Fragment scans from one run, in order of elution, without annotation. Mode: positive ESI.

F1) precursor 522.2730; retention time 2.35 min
<peaks>
185.1586;999
213.1523;509
129.0984;469
157.0911;316
284.1143;250
226.1109;235
185.0853;216
372.6857;214
244.1209;212
412.2061;169
371.1446;159
373.1862;145
141.0968;136
201.1167;128
120.0771;125
186.1605;121
215.0946;105
238.1097;101
477.2238;95
315.1544;95
216.0900;94
209.0849;93
169.0939;89
300.1836;83
245.1042;82
173.1216;81
345.1651;80
416.1998;80
256.1207;79
110.0679;78
183.1046;72
187.1015;70
212.1315;69
136.0716;69
461.2541;69
499.2338;68
</peaks>

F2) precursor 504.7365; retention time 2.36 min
<peaks>
201.1161;999
203.0941;608
136.0710;570
258.1358;510
197.1218;483
129.0978;473
120.0756;418
357.1660;398
215.1303;379
187.1013;370
240.1263;360
196.1371;351
453.1935;350
276.1441;340
230.0675;331
129.0605;311
214.1483;274
185.0866;267
229.1111;248
167.0780;246
110.0671;239
215.0965;238
279.0866;228
173.1195;225
229.1462;225
173.0854;222
141.0604;221
243.1249;220
156.0963;214
143.1123;213
393.1207;188
130.0829;186
204.0979;183
159.0756;182
251.0939;181
157.0912;173
</peaks>

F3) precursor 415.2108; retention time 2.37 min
<peaks>
201.1164;999
183.1427;387
129.0975;372
237.1261;283
110.0678;268
156.0965;237
147.1077;227
227.0947;211
102.0519;170
183.1077;170
211.1363;162
166.0558;159
141.0980;146
253.1561;145
357.2363;141
202.1182;139
215.1322;139
387.1825;119
136.0707;115
130.0459;113
260.1866;113
173.1243;111
212.1306;108
220.1010;103
244.0863;97
141.0608;96
245.1022;95
138.0874;95
130.0818;93
229.1084;92
199.1759;86
120.0756;85
159.0724;81
238.1232;76
187.0992;74
113.0658;73
</peaks>

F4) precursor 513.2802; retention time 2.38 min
<peaks>
215.1297;999
185.1198;237
230.1035;222
295.1157;220
157.1263;185
173.1202;184
299.1576;146
216.1329;120
301.1727;115
110.0663;109
329.1669;103
312.1422;92
253.1073;74
225.1132;65
482.1787;61
411.1675;56
229.1455;54
169.1256;51
296.1177;44
213.0772;43
184.1002;41
129.0968;36
204.1252;35
183.1402;35
136.0697;35
239.1024;33
195.0684;32
212.0940;32
186.0786;30
</peaks>

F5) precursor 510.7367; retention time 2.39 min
<peaks>
215.1293;999
185.1201;216
295.1154;212
157.1264;170
230.1031;167
329.1676;108
299.1581;101
253.1066;73
110.0667;72
312.1424;70
136.0685;66
225.1128;65
229.1445;49
411.1685;48
216.1320;44
213.0775;43
482.1779;43
239.1026;39
129.0965;38
184.0993;37
169.1259;36
296.1194;35
212.0920;34
195.0688;33
311.1591;31
120.0738;30
</peaks>

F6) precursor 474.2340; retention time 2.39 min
<peaks>
229.1076;999
344.1290;526
201.1138;523
129.0966;397
212.0817;391
230.0676;382
183.1040;357
246.1351;301
216.0879;301
187.0984;289
200.1289;246
166.0799;227
298.1248;200
143.1115;192
110.0655;186
185.0476;173
120.0763;171
136.0704;162
157.0530;153
141.0964;150
155.1119;139
343.1473;139
228.1224;124
280.1160;124
211.0977;118
171.1064;114
244.0815;114
202.1165;112
159.0810;112
326.1206;112
197.1188;110
115.0449;108
175.1099;107
230.1105;103
101.0676;100
143.0411;99
</peaks>

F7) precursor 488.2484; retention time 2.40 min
<peaks>
199.1715;999
216.0883;498
201.1140;475
204.1244;468
229.1074;327
303.1887;270
286.1278;264
173.0847;264
227.1658;253
129.0965;248
136.0695;247
230.1030;228
185.1564;222
195.0687;208
187.0630;203
228.1226;198
143.1109;193
159.0691;190
132.0954;177
327.1143;177
444.1892;174
258.0977;172
231.0871;170
147.1064;166
243.1236;166
171.1047;164
213.0782;162
215.1275;156
212.0945;156
186.1158;153
312.1398;150
120.0754;149
417.2225;147
213.1506;144
345.1251;144
130.0811;140
</peaks>

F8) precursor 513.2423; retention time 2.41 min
<peaks>
215.1136;999
295.0936;234
185.1060;225
157.1147;196
299.1353;113
216.1157;100
173.1073;99
329.1417;92
253.0883;90
225.0966;76
110.0582;57
312.1187;56
301.1509;50
136.0594;45
129.0873;45
411.1389;41
169.1130;37
229.1267;37
296.0956;36
204.1091;33
195.0522;32
184.0853;31
217.0547;30
</peaks>

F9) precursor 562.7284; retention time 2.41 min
<peaks>
187.0858;999
187.1210;546
136.0591;468
215.1132;463
120.0664;326
233.1350;250
350.1278;170
173.1064;144
129.0877;134
143.1021;133
244.1000;105
243.1059;97
263.1053;95
223.0811;93
201.1024;90
233.0961;89
202.0600;87
185.1412;85
156.0571;83
288.1183;82
378.1588;81
199.1573;79
188.1233;77
102.0424;76
231.0697;76
177.0661;75
229.0882;72
227.1462;71
234.1411;71
187.0486;69
220.0775;68
457.6759;68
209.0703;68
217.0563;67
116.0572;65
300.1217;64
</peaks>

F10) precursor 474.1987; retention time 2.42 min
<peaks>
129.0869;999
229.0903;619
201.0996;494
120.0664;395
136.0582;283
169.1139;273
183.0899;268
157.1136;259
173.0726;254
246.1152;247
215.1153;235
344.1031;235
200.1134;234
187.0861;231
197.1045;224
245.0838;205
212.0670;202
244.0640;195
110.0587;188
199.1563;188
228.1058;188
247.1009;183
230.0502;178
102.0421;169
173.1063;164
298.1051;156
143.1007;150
213.0630;148
141.0857;148
207.0870;148
171.0543;138
159.0668;136
130.0877;134
166.0646;123
147.0942;120
227.1471;119
</peaks>

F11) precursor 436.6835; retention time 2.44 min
<peaks>
229.1221;999
387.1429;476
203.0738;385
269.0861;365
143.0973;340
368.1766;331
136.0563;304
385.1985;285
112.0706;260
231.0646;241
117.0489;204
199.0799;204
185.1380;202
115.0702;190
145.0400;178
230.1224;177
227.0701;176
129.0842;155
204.1051;152
140.0503;147
251.0775;143
120.0632;143
286.1104;136
185.0680;136
226.0842;127
359.1515;122
370.1205;116
255.1086;113
215.1081;106
237.1005;95
113.0547;95
157.0852;92
102.0401;89
187.1182;89
272.1266;88
388.1433;85
</peaks>

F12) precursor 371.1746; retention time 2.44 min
<peaks>
196.1174;999
110.0559;694
120.0630;689
197.0995;679
129.0834;561
129.0472;554
214.1225;499
159.0559;328
143.0972;312
198.1022;294
157.1087;288
239.0816;276
215.1087;259
136.0563;256
225.1368;252
147.0891;225
185.0997;225
156.0521;219
211.0946;215
199.1509;213
189.0991;201
166.0668;200
133.0665;195
169.1096;194
220.0784;191
225.0611;187
132.0837;184
141.0866;179
142.0931;176
177.0884;176
184.0836;176
228.1336;175
139.0281;166
152.0863;162
173.1042;161
194.0620;159
</peaks>

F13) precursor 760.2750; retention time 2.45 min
<peaks>
287.0939;999
101.0568;269
760.2758;266
400.1622;233
159.0533;229
643.2133;207
474.1880;203
572.1844;192
286.0979;158
397.1143;134
357.1248;122
288.0969;118
602.2261;106
242.1160;100
200.0742;99
131.0619;97
214.1241;89
329.1349;87
457.1756;84
414.1390;82
475.1901;81
625.2041;76
176.0782;74
554.1759;71
197.0996;64
372.1716;63
644.2130;62
468.1415;57
573.1879;57
358.1291;56
259.1037;55
341.1326;52
351.1155;52
313.1065;50
244.0564;49
187.0444;47
</peaks>

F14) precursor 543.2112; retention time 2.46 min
<peaks>
279.1051;999
110.0599;401
439.1117;227
336.1674;192
195.0675;177
280.1080;156
510.1403;133
324.0967;87
482.1486;63
182.0616;54
337.1710;53
237.1092;52
393.1855;49
187.0531;48
171.1310;46
233.1049;45
129.0886;42
306.0872;40
440.1133;40
522.2142;39
167.0763;38
318.1584;38
136.0615;37
138.0515;36
265.1022;36
302.0655;35
538.1698;34
164.1000;33
159.0600;30
</peaks>

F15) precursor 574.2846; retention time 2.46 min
<peaks>
199.1597;999
227.1517;977
229.0948;482
231.0735;345
201.1019;331
330.1309;152
326.2096;149
348.1391;132
228.1546;118
217.1133;108
200.1628;105
213.0646;93
185.1453;88
249.0824;83
213.1374;70
120.0523;62
230.0959;56
455.2386;55
202.1053;50
229.1313;44
342.1668;44
172.0978;42
232.0765;42
129.0885;41
327.2132;32
</peaks>

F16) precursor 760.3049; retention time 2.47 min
<peaks>
287.1055;999
101.0605;365
159.0596;325
643.2347;247
400.1745;240
357.1393;233
286.1104;228
760.3088;208
474.2049;206
457.1926;171
242.1241;160
288.1085;156
414.1536;141
572.2087;140
397.1303;139
244.0658;129
225.1013;115
200.0820;108
329.1479;107
343.1242;95
214.1325;88
644.2393;86
131.0677;85
625.2291;84
259.1129;82
228.1097;82
187.0510;78
468.1617;78
602.2513;76
369.1379;75
204.0656;73
299.1357;73
475.2083;73
584.2427;73
742.2917;73
358.1445;72
</peaks>

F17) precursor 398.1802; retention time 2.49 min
<peaks>
110.0602;999
252.0826;451
178.1154;235
224.0903;219
167.0754;215
337.1614;214
234.0741;148
365.1545;146
223.1322;103
199.1596;101
251.1245;96
195.0670;92
111.0625;80
253.0853;70
150.0490;68
136.0616;57
178.0423;48
206.1066;42
171.0950;41
366.1438;38
206.0820;37
122.0583;36
338.1660;35
217.0505;34
143.1023;33
263.1221;33
129.0893;31
208.0982;30
</peaks>

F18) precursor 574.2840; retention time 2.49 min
<peaks>
227.1516;999
199.1596;808
229.0939;661
201.1025;416
231.0730;345
129.0887;217
330.1269;196
249.0813;153
185.1461;153
326.2092;152
213.0660;145
215.1171;138
228.1544;132
348.1407;127
187.0873;127
200.1614;118
185.0737;118
213.1372;114
173.1073;108
120.0689;104
200.1177;103
136.0613;97
186.1037;94
155.0649;92
343.1259;91
214.0942;88
110.0594;88
242.1227;87
187.1248;82
171.0929;80
217.0582;78
167.0625;76
102.0423;75
212.0793;74
185.1070;74
120.0528;74
</peaks>

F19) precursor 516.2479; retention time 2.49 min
<peaks>
185.1450;999
328.1524;620
159.0603;434
213.1373;409
229.0924;393
187.0517;366
201.1019;308
129.0884;272
136.0623;251
229.1296;245
215.1162;226
300.1248;207
187.0879;199
110.0591;195
273.0909;186
120.0682;177
173.1096;164
189.1027;160
157.1173;157
240.1091;149
118.0731;148
187.1235;147
185.1079;146
186.1476;138
216.0744;135
329.1541;131
143.1023;117
286.1102;116
200.1176;116
183.0941;115
159.0950;114
304.1174;110
285.1258;109
185.0722;108
171.0952;108
302.1404;102
</peaks>

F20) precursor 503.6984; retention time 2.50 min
<peaks>
120.0674;999
129.0876;833
215.1160;827
229.0939;746
171.0969;709
200.1197;691
143.1025;644
201.1025;611
243.1089;608
172.0536;507
145.0463;481
110.0595;441
344.1441;436
117.0522;423
183.0931;419
227.0791;419
136.0619;417
197.1081;406
155.1016;387
159.0614;375
263.1123;375
199.0823;368
217.0908;363
228.1098;346
287.1186;344
187.0890;341
226.0944;341
485.2196;340
244.1382;337
217.0618;333
258.0818;328
155.0650;323
216.0735;322
132.0877;321
157.0843;298
141.0883;297
</peaks>

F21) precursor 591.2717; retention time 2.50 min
<peaks>
201.1028;999
260.0983;879
159.0599;780
173.1101;617
213.1004;601
215.1165;601
129.0887;470
296.1657;467
278.1049;399
197.1076;395
171.0942;356
187.1233;325
415.2096;314
302.1392;301
120.0533;277
183.0949;274
204.0658;272
136.0625;264
157.1170;255
120.0670;252
126.0415;242
177.0675;235
110.0586;221
284.1299;215
229.0942;206
187.0872;202
226.0951;202
244.0684;194
185.0730;193
261.0997;193
116.0582;190
216.0751;190
199.0518;184
199.0869;178
207.0999;166
115.0750;165
</peaks>

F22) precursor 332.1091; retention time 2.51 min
<peaks>
245.0850;999
314.0995;868
332.1079;561
288.1228;559
231.0341;504
204.0490;295
205.0563;222
203.0418;220
231.0694;162
315.1013;137
246.0869;133
268.1174;109
289.1244;100
191.0426;88
232.0365;64
189.0271;63
286.1060;48
217.0561;45
294.0940;36
227.0802;35
218.0627;33
219.0701;32
232.0715;31
189.0628;30
</peaks>

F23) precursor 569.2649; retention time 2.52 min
<peaks>
229.0699;999
212.0444;473
184.0525;471
328.1274;390
255.1189;339
272.1437;273
201.0769;188
175.1014;152
136.0607;135
199.0869;125
295.1093;124
195.0192;122
230.0721;117
311.1021;113
283.1129;107
167.0277;103
266.0866;98
228.1112;96
181.0787;92
212.0818;92
186.1043;89
385.2157;80
294.0782;74
142.0465;72
187.1256;71
201.1005;64
185.1458;63
183.0927;62
278.0857;60
327.1714;59
195.0563;59
338.0490;56
312.1606;54
256.1230;54
120.0674;53
215.1176;52
</peaks>

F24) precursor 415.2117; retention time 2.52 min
<peaks>
215.1168;999
203.0823;829
110.0601;756
129.0894;595
159.0961;586
120.0696;531
183.0914;490
201.1023;464
173.1097;438
183.1277;438
145.0463;395
133.0713;393
259.0773;385
187.0859;328
199.1579;327
185.1445;309
143.1041;290
185.0721;259
136.0632;255
102.0435;254
229.1314;253
115.0768;244
189.1044;241
197.1043;240
175.1013;239
141.0869;235
132.0699;228
187.1237;225
186.1051;224
229.0915;222
269.1010;221
187.0537;216
226.0973;211
288.1142;205
186.1453;197
159.0744;189
</peaks>

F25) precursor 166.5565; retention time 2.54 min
<peaks>
148.0396;999
136.0414;861
163.0490;758
155.0438;671
135.0329;518
128.0353;373
116.0372;296
161.0105;247
132.0109;245
109.0332;225
158.0229;175
147.0309;156
134.0265;136
133.0188;134
161.0338;127
160.0271;125
137.0421;99
149.0390;96
156.0472;84
129.0357;84
162.0172;84
154.0499;82
164.0525;74
148.0065;70
143.0464;70
107.0183;65
162.0417;64
101.0278;62
114.0209;55
</peaks>

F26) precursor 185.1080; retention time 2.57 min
<peaks>
136.0416;999
97.9568;859
163.0473;809
156.0428;793
143.0411;759
167.9983;652
120.0701;644
154.0501;603
101.9574;595
123.0669;545
148.0403;512
155.2047;512
91.0412;503
99.0562;503
134.0821;503
142.0500;503
153.0701;495
167.0539;495
109.0510;487
175.0444;479
77.8772;454
162.0106;454
163.0926;454
141.9424;446
148.0221;446
164.0376;446
161.0383;438
175.0228;438
133.0163;421
155.0468;413
179.0745;413
118.9553;405
174.0355;405
</peaks>

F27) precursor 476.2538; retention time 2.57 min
<peaks>
201.0986;999
120.0678;765
153.0843;576
378.1095;468
110.0596;461
229.0751;403
129.0871;365
155.0639;347
219.1241;340
133.0714;313
136.0610;279
197.1068;275
169.1147;252
212.0781;229
104.0423;224
269.1308;216
281.0684;214
187.0870;213
143.1025;204
157.1161;204
244.1037;190
183.0936;188
215.1152;182
202.0871;180
150.0401;178
177.0917;172
260.1656;169
185.1070;164
156.0831;156
247.1167;144
472.2201;139
307.1070;138
213.0631;131
215.0802;129
230.0868;128
226.0904;123
</peaks>

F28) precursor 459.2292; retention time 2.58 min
<peaks>
215.1149;999
201.1017;651
110.0597;646
136.0612;627
120.0667;582
171.0925;480
129.0874;410
183.0912;405
169.1152;357
143.1025;330
159.0725;320
229.0924;306
185.1436;290
170.0417;259
185.1084;252
173.1082;236
200.1151;236
217.0584;224
247.0829;219
216.0742;218
228.1092;206
133.0705;203
156.0597;197
274.0851;197
213.1374;196
186.1033;194
243.1033;191
199.0842;175
187.1217;174
132.0703;172
229.1282;171
217.0978;168
234.1450;161
132.0872;155
187.0833;151
142.0480;147
</peaks>

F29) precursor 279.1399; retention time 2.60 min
<peaks>
120.0679;999
103.0427;201
121.0704;123
159.0749;33
</peaks>

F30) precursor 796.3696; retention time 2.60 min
<peaks>
796.3705;999
568.2458;866
341.1457;583
229.1308;424
440.2023;406
569.2510;327
339.1657;309
550.2393;264
412.2091;256
209.0685;226
357.1734;214
340.1537;212
285.1241;210
129.0869;209
284.1288;204
457.2278;197
254.1232;190
266.1222;190
551.2429;184
230.1317;176
215.1153;172
157.0801;172
441.2092;169
201.1002;164
187.0873;151
313.1544;150
242.1216;146
185.0727;141
422.1907;138
132.0873;125
136.0616;117
228.1073;114
481.2218;113
325.1851;111
204.0640;106
247.1014;106
</peaks>

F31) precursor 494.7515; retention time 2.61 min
<peaks>
173.1158;999
129.0926;458
201.1085;150
226.1012;120
244.1113;119
458.2258;104
174.1189;94
345.1504;91
197.1132;77
242.1322;69
327.1412;63
128.0977;59
440.2165;58
187.0938;51
203.1241;49
214.1395;48
195.0990;46
120.0725;46
339.1778;42
136.0657;41
217.0662;37
313.1629;37
189.0727;35
197.1495;35
209.0763;33
459.2297;33
357.1870;32
212.1221;32
</peaks>

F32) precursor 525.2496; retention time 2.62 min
<peaks>
525.2494;999
136.0653;77
120.0719;69
129.0916;57
203.0877;41
237.1063;37
110.0626;32
263.1205;28
265.1010;25
201.1101;25
215.1244;21
143.1078;20
197.1144;20
186.1110;19
187.0945;17
191.1020;17
217.1183;17
221.1128;16
229.1386;16
171.0990;14
213.1465;14
173.1163;13
115.0794;13
185.0774;13
155.1054;12
326.1470;12
249.1419;12
166.0743;12
245.1082;12
132.0927;11
219.0922;11
172.0613;11
279.1089;11
230.1405;11
159.0775;11
233.1441;11
</peaks>

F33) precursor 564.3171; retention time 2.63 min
<peaks>
133.0760;999
177.0990;591
547.2939;202
173.1159;183
221.1210;135
120.0715;135
136.0651;131
201.1095;116
129.0915;113
134.0800;110
110.0629;102
548.2910;98
215.1224;91
265.1447;85
187.0919;69
178.1022;69
143.1079;64
200.1247;60
175.0821;56
228.1159;55
564.3185;49
229.1032;47
353.1900;46
327.1725;46
185.1530;44
280.1199;44
309.1653;44
244.0717;44
187.1307;44
197.1135;43
89.0537;42
159.0809;42
131.0601;41
219.1093;40
216.1248;39
316.1595;39
</peaks>

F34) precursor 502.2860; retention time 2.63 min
<peaks>
254.1311;999
173.1153;819
272.1403;754
171.1008;706
232.1528;686
129.0921;615
150.0807;513
147.1063;505
159.0793;505
120.0713;505
325.1983;424
212.1227;408
201.1079;398
226.1381;358
240.1157;340
143.1072;335
176.0947;325
110.0619;321
187.0937;278
185.1507;276
343.2073;245
136.0657;240
231.1527;234
155.1061;231
353.1915;231
261.1398;229
185.1153;225
132.0694;224
173.0780;221
235.1268;215
183.0983;214
215.1241;214
228.1183;199
157.1217;193
197.1135;189
227.1226;188
</peaks>

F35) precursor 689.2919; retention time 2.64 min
<peaks>
312.1655;999
215.1207;353
313.1679;161
249.1023;69
413.2032;59
277.0943;38
216.1233;37
199.0902;34
</peaks>

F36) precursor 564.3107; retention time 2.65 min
<peaks>
133.0742;999
177.0966;730
217.0994;636
120.0707;625
129.0912;436
201.1054;375
173.1134;338
199.1618;286
110.0621;275
244.1063;235
187.0906;230
229.0998;230
547.2817;224
136.0643;220
187.1278;205
185.1119;203
169.0813;193
279.1091;193
215.1224;177
185.1490;177
200.1240;164
213.1423;156
147.0643;154
175.0804;154
221.1169;152
228.1132;148
103.0299;148
157.1186;147
219.1274;143
187.0597;142
226.0988;140
213.0677;139
239.0872;135
157.0483;133
183.0976;131
270.0851;131
</peaks>

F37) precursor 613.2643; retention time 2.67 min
<peaks>
613.2638;999
136.0586;121
472.2174;75
249.1273;68
341.1396;36
129.0859;33
229.1262;30
260.1639;26
173.1098;22
277.1193;21
273.0846;20
598.3192;18
244.0987;18
314.1334;17
155.0629;17
454.2094;16
120.0658;15
213.0612;15
258.1513;13
137.0620;13
216.0713;12
185.1058;11
250.1305;11
473.2138;11
226.0934;11
513.2751;10
201.0975;10
261.1269;10
176.0834;10
215.1117;10
375.1741;10
235.1162;9
237.0921;9
269.0903;9
183.1247;9
167.0611;8
</peaks>

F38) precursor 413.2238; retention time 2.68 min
<peaks>
229.1260;999
157.1140;212
230.1281;120
185.1055;68
183.1248;54
120.0664;36
159.0700;31
</peaks>

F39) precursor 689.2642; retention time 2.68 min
<peaks>
215.1122;999
312.1514;979
187.1202;598
313.1543;300
136.0574;258
187.0826;240
120.0662;237
245.0811;195
188.1228;150
227.0743;149
262.0859;146
227.1467;143
129.0862;142
249.0922;141
159.0716;139
217.0695;125
171.0906;120
201.0979;119
185.1411;113
216.1138;98
199.1549;98
143.1005;97
185.0699;97
346.1180;93
173.1054;93
199.0816;89
261.1241;85
213.1329;82
216.0703;81
290.0960;80
229.1252;78
272.1296;74
230.1245;68
175.0636;68
229.0915;67
234.0942;67
</peaks>

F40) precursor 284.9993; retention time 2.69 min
<peaks>
108.0368;999
155.9995;790
92.0429;144
130.0067;137
109.0385;51
157.0026;49
132.0043;31
</peaks>

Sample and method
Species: Homo sapiens
Mass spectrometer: maXis
Preparation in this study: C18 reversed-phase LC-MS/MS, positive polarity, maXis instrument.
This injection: method: C18 LC-MS/MS, positive mode, maXis; material: stool; clinical group: inflammatory bowel disease
Study: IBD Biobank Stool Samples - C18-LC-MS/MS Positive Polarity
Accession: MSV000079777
